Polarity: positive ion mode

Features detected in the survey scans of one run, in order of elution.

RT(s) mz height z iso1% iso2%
87 464.991 1.1e1 - - -
88 462.986 4.6e1 - - -
88 426.012 1.2e1 - - -
88 137.046 1.0e1 - - -
89 113.023 4.8e1 - - -
89 143.034 3.7e1 - - -
90 588.056 1.6e1 - - -
90 450.981 6.2e1 - - -
90 125.026 4.4e1 - - -
90 407.007 2.7e1 - - -
91 111.007 4.9e1 - - -
91 227.017 4.9e1 - - -
91 222.060 4.7e1 - - -
91 405.983 4.6e1 - - -
91 201.960 3.2e1 - - -
91 147.079 1.8e1 - - -
91 116.068 1.3e1 - - -
91 442.977 2.5e1 - - -
91 113.962 1.9e1 - - -
91 143.954 1.6e1 - - -
91 436.981 1.6e1 - - -
92 321.999 2.9e1 - - -
92 228.051 2.5e1 - - -
92 263.956 2.4e1 - - -
92 189.113 2.0e1 - - -
92 392.972 1.0e1 - - -
92 175.022 2.0e1 - - -
93 440.983 6.0e1 - - -
93 391.987 2.2e1 - - -
93 277.029 1.5e1 - - -
93 215.017 4.1e1 - - -
93 435.977 1.5e1 - - -
94 230.991 3.7e1 - - -
94 409.014 3.1e1 - - -
94 147.029 2.6e1 - - -
94 201.955 3.4e1 - - -
94 589.065 2.1e1 - - -
94 187.105 1.0e1 - - -
95 287.978 2.7e1 - - -
95 289.979 1.3e1 - - -
95 175.109 1.2e1 - - -
97 568.136 1.3e1 - - -
98 229.157 2.5e1 - - -
99 228.967 4.1e1 - - -
99 215.967 9.1e0 - - -
100 113.963 2.7e1 - - -
101 337.598 5.5e1 - - -
101 568.142 2.6e1 - - -
101 211.965 2.6e1 - - -
101 673.182 4.2e1 - - -
101 381.075 2.8e1 - - -
101 674.193 1.1e1 - - -
102 158.963 3.9e1 - - -
103 346.119 1.8e1 - - -
103 101.022 1.3e1 - - -
104 141.959 5.7e1 - - -
104 104.108 1.1e1 - - -
105 170.079 1.1e1 - - -
105 127.037 2.9e1 - - -
106 127.042 2.8e1 - - -
106 305.972 2.3e1 - - -
106 202.957 1.0e1 - - -
107 143.033 1.8e1 - - -
107 101.026 1.2e1 - - -
108 158.961 5.0e1 - - -
108 385.089 5.1e1 - - -
108 190.070 4.5e1 - - -
109 360.137 2.0e1 - - -
109 794.081 1.0e1 - - -
110 315.999 1.7e1 - - -
110 117.933 1.2e1 - - -
110 115.038 1.2e1 - - -
111 229.152 3.9e1 - - -
112 119.047 5.4e1 - - -
112 394.995 2.4e1 - - -
112 145.013 1.6e1 - - -
113 355.079 5.8e1 - - -
113 275.009 1.8e1 - - -
113 290.977 6.5e1 - - -
113 328.153 3.1e1 - - -
114 241.157 5.2e1 - - -
114 259.044 3.1e1 - - -
114 221.094 2.3e1 - - -
114 381.072 1.4e1 - - -
114 322.583 1.2e1 - - -
114 290.142 4.4e1 - - -
114 115.966 1.3e1 - - -
114 182.973 1.0e1 - - -
115 199.944 2.0e1 - - -
115 261.977 3.0e1 - - -
115 159.023 1.4e1 - - -
116 170.044 5.6e1 - - -
116 205.033 5.0e1 - - -
116 111.018 1.2e1 - - -
117 145.016 3.0e1 - - -
118 133.106 4.0e1 - - -
119 138.090 1.6e1 - - -
119 206.112 9.1e0 - - -
121 219.128 1.3e1 - - -
123 261.056 1.6e1 - - -
